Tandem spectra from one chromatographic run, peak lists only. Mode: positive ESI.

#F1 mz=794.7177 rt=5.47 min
| M/Z | intensity |
| ----- | ----- |
| 83.085 | 11 |
| 97.101 | 14 |
| 137.008 | 14 |
| 153.002 | 94 |
| 155.018 | 183 |
| 156.997 | 13 |
| 171.013 | 1000 |
| 172.992 | 14 |
| 178.034 | 18 |
| 194.029 | 52 |
| 221.101 | 17 |
| 223.117 | 40 |
| 239.112 | 138 |
| 262.127 | 11 |
| 321.313 | 11 |
| 338.340 | 28 |
| 391.303 | 66 |
| 475.397 | 102 |
| 482.437 | 12 |
| 776.706 | 11 |
| 794.719 | 548 |

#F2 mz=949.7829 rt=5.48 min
| M/Z | intensity |
| ----- | ----- |
| 137.008 | 14 |
| 153.002 | 115 |
| 155.018 | 193 |
| 156.998 | 10 |
| 171.013 | 1000 |
| 172.993 | 12 |
| 178.034 | 18 |
| 194.029 | 51 |
| 197.010 | 24 |
| 198.990 | 13 |
| 213.005 | 31 |
| 214.984 | 48 |
| 221.101 | 36 |
| 223.117 | 57 |
| 229.000 | 103 |
| 232.995 | 26 |
| 239.112 | 226 |
| 240.982 | 17 |
| 247.011 | 37 |
| 248.990 | 10 |
| 254.961 | 29 |
| 254.997 | 21 |
| 262.127 | 16 |
| 268.977 | 13 |
| 272.972 | 11 |
| 281.104 | 10 |
| 325.075 | 11 |
| 391.303 | 116 |
| 407.298 | 24 |
| 457.385 | 34 |
| 475.397 | 650 |
| 601.482 | 113 |
| 769.668 | 109 |
| 915.745 | 12 |

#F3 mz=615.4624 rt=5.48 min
| M/Z | intensity |
| ----- | ----- |
| 83.085 | 55 |
| 97.101 | 37 |
| 197.010 | 115 |
| 198.990 | 98 |
| 210.988 | 22 |
| 213.005 | 250 |
| 214.985 | 512 |
| 217.001 | 26 |
| 229.000 | 1000 |
| 230.979 | 127 |
| 231.017 | 33 |
| 232.995 | 293 |
| 236.021 | 23 |
| 238.000 | 37 |
| 239.021 | 42 |
| 247.011 | 324 |
| 248.990 | 159 |
| 252.016 | 56 |
| 267.052 | 14 |
| 271.047 | 16 |
| 281.068 | 32 |
| 281.104 | 180 |
| 283.083 | 153 |
| 297.099 | 119 |
| 299.078 | 106 |
| 301.094 | 22 |
| 306.098 | 23 |
| 317.088 | 36 |
| 365.197 | 32 |
| 421.223 | 14 |
| 435.297 | 16 |
| 436.297 | 25 |
| 449.245 | 39 |
| 529.352 | 88 |
| 599.431 | 175 |
| 615.459 | 140 |

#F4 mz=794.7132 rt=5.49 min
| M/Z | intensity |
| ----- | ----- |
| 83.085 | 13 |
| 95.085 | 12 |
| 97.101 | 13 |
| 137.007 | 14 |
| 153.002 | 95 |
| 155.018 | 201 |
| 156.997 | 13 |
| 171.013 | 1000 |
| 172.992 | 13 |
| 178.034 | 16 |
| 194.029 | 57 |
| 221.101 | 19 |
| 223.117 | 41 |
| 239.112 | 141 |
| 262.128 | 10 |
| 321.314 | 10 |
| 338.340 | 26 |
| 391.304 | 66 |
| 407.299 | 13 |
| 475.397 | 105 |
| 482.437 | 13 |
| 650.622 | 10 |
| 776.707 | 17 |
| 794.719 | 501 |

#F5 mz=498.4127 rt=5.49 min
| M/Z | intensity |
| ----- | ----- |
| 137.007 | 39 |
| 153.002 | 238 |
| 155.018 | 211 |
| 156.997 | 15 |
| 171.013 | 1000 |
| 172.992 | 14 |
| 178.034 | 13 |
| 194.029 | 36 |
| 221.101 | 35 |
| 223.117 | 53 |
| 239.111 | 194 |
| 391.303 | 100 |
| 407.298 | 22 |
| 457.385 | 14 |
| 475.397 | 214 |

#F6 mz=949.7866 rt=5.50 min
| M/Z | intensity |
| ----- | ----- |
| 137.007 | 17 |
| 153.002 | 119 |
| 155.018 | 195 |
| 171.013 | 1000 |
| 172.992 | 14 |
| 178.034 | 18 |
| 194.029 | 53 |
| 197.010 | 25 |
| 198.989 | 12 |
| 213.005 | 27 |
| 214.984 | 41 |
| 221.101 | 34 |
| 223.117 | 60 |
| 229.000 | 108 |
| 232.995 | 24 |
| 239.112 | 226 |
| 240.982 | 17 |
| 246.132 | 11 |
| 247.011 | 32 |
| 254.961 | 30 |
| 254.998 | 18 |
| 256.977 | 10 |
| 262.128 | 17 |
| 268.977 | 18 |
| 281.103 | 11 |
| 391.303 | 114 |
| 407.298 | 21 |
| 457.385 | 36 |
| 475.397 | 608 |
| 601.482 | 109 |
| 769.669 | 103 |
| 915.742 | 12 |

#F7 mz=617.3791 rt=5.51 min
| M/Z | intensity |
| ----- | ----- |
| 83.085 | 20 |
| 197.010 | 137 |
| 198.989 | 22 |
| 199.008 | 16 |
| 213.005 | 250 |
| 214.005 | 25 |
| 214.984 | 108 |
| 215.003 | 36 |
| 215.984 | 36 |
| 216.982 | 75 |
| 229.000 | 832 |
| 230.000 | 77 |
| 230.978 | 19 |
| 230.998 | 148 |
| 231.016 | 19 |
| 232.995 | 58 |
| 233.995 | 26 |
| 234.992 | 40 |
| 247.011 | 282 |
| 248.010 | 23 |
| 248.984 | 26 |
| 249.011 | 45 |
| 250.988 | 23 |
| 252.016 | 57 |
| 281.104 | 323 |
| 282.104 | 17 |
| 283.107 | 23 |
| 285.080 | 24 |
| 297.099 | 181 |
| 299.103 | 16 |
| 301.075 | 20 |
| 365.197 | 29 |
| 449.292 | 18 |
| 531.353 | 22 |
| 601.432 | 54 |
| 617.383 | 1000 |

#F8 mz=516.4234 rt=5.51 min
| M/Z | intensity |
| ----- | ----- |
| 137.007 | 17 |
| 153.002 | 142 |
| 155.018 | 201 |
| 156.998 | 12 |
| 171.013 | 1000 |
| 172.992 | 11 |
| 178.034 | 18 |
| 194.029 | 58 |
| 221.101 | 30 |
| 223.117 | 56 |
| 239.112 | 191 |
| 246.132 | 13 |
| 262.127 | 19 |
| 391.304 | 99 |
| 407.298 | 24 |
| 457.385 | 19 |
| 475.397 | 403 |
| 498.414 | 11 |
| 516.423 | 73 |

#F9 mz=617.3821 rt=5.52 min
| M/Z | intensity |
| ----- | ----- |
| 83.085 | 13 |
| 197.010 | 104 |
| 198.989 | 13 |
| 199.007 | 14 |
| 210.989 | 14 |
| 213.005 | 189 |
| 214.005 | 16 |
| 214.984 | 84 |
| 215.003 | 31 |
| 215.985 | 31 |
| 216.982 | 65 |
| 229.000 | 614 |
| 230.000 | 63 |
| 230.978 | 17 |
| 230.997 | 112 |
| 232.995 | 45 |
| 233.996 | 15 |
| 234.992 | 34 |
| 236.021 | 12 |
| 247.011 | 213 |
| 248.011 | 21 |
| 248.988 | 17 |
| 249.011 | 41 |
| 250.987 | 17 |
| 252.016 | 39 |
| 281.104 | 246 |
| 283.105 | 20 |
| 285.082 | 17 |
| 297.099 | 130 |
| 301.076 | 12 |
| 320.114 | 15 |
| 365.197 | 17 |
| 449.291 | 14 |
| 531.355 | 17 |
| 601.431 | 38 |
| 617.384 | 1000 |

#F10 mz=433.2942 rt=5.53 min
| M/Z | intensity |
| ----- | ----- |
| 81.070 | 17 |
| 83.085 | 11 |
| 95.085 | 21 |
| 109.101 | 11 |
| 120.966 | 14 |
| 197.010 | 196 |
| 198.990 | 108 |
| 210.989 | 24 |
| 213.005 | 292 |
| 214.985 | 424 |
| 217.001 | 28 |
| 229.000 | 1000 |
| 230.980 | 89 |
| 231.016 | 50 |
| 232.995 | 249 |
| 234.974 | 13 |
| 236.021 | 23 |
| 238.001 | 30 |
| 247.011 | 390 |
| 248.990 | 109 |
| 252.016 | 63 |
| 267.088 | 205 |
| 281.104 | 201 |
| 283.083 | 126 |
| 297.099 | 109 |
| 299.078 | 78 |
| 301.093 | 22 |
| 313.271 | 26 |
| 317.088 | 34 |
| 351.181 | 39 |
| 433.294 | 672 |

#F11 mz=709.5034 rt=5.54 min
| M/Z | intensity |
| ----- | ----- |
| 81.070 | 33 |
| 91.057 | 142 |
| 93.036 | 37 |
| 95.085 | 51 |
| 105.072 | 48 |
| 109.101 | 36 |
| 147.119 | 126 |
| 155.018 | 82 |
| 161.134 | 38 |
| 171.013 | 279 |
| 173.010 | 31 |
| 229.000 | 38 |
| 321.324 | 77 |
| 328.978 | 31 |
| 379.312 | 493 |
| 691.599 | 1000 |

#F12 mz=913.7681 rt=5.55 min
| M/Z | intensity |
| ----- | ----- |
| 240.947 | 46 |
| 240.982 | 704 |
| 242.998 | 40 |
| 254.961 | 1000 |
| 254.998 | 713 |
| 256.977 | 402 |
| 257.013 | 84 |
| 258.957 | 48 |
| 258.993 | 159 |
| 268.977 | 502 |
| 270.992 | 251 |
| 272.972 | 264 |
| 273.008 | 72 |
| 274.987 | 297 |
| 289.003 | 134 |
| 290.982 | 32 |
| 325.076 | 343 |
| 327.091 | 57 |
| 339.091 | 165 |
| 341.070 | 49 |
| 341.108 | 69 |
| 409.169 | 84 |
| 423.184 | 47 |
| 493.262 | 118 |
| 495.277 | 46 |
| 507.279 | 78 |
| 577.356 | 169 |
| 579.371 | 62 |
| 591.375 | 79 |
| 593.388 | 74 |
| 661.449 | 76 |
| 663.466 | 99 |
| 677.479 | 78 |
| 829.633 | 39 |
| 831.658 | 48 |
| 845.666 | 51 |

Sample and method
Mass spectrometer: Q Exactive
Run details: run type: blank
Title: Bacterized roots 3 (missing samples)
Keywords: roots, non-targeted metabolomics, roote-microbe-interaction
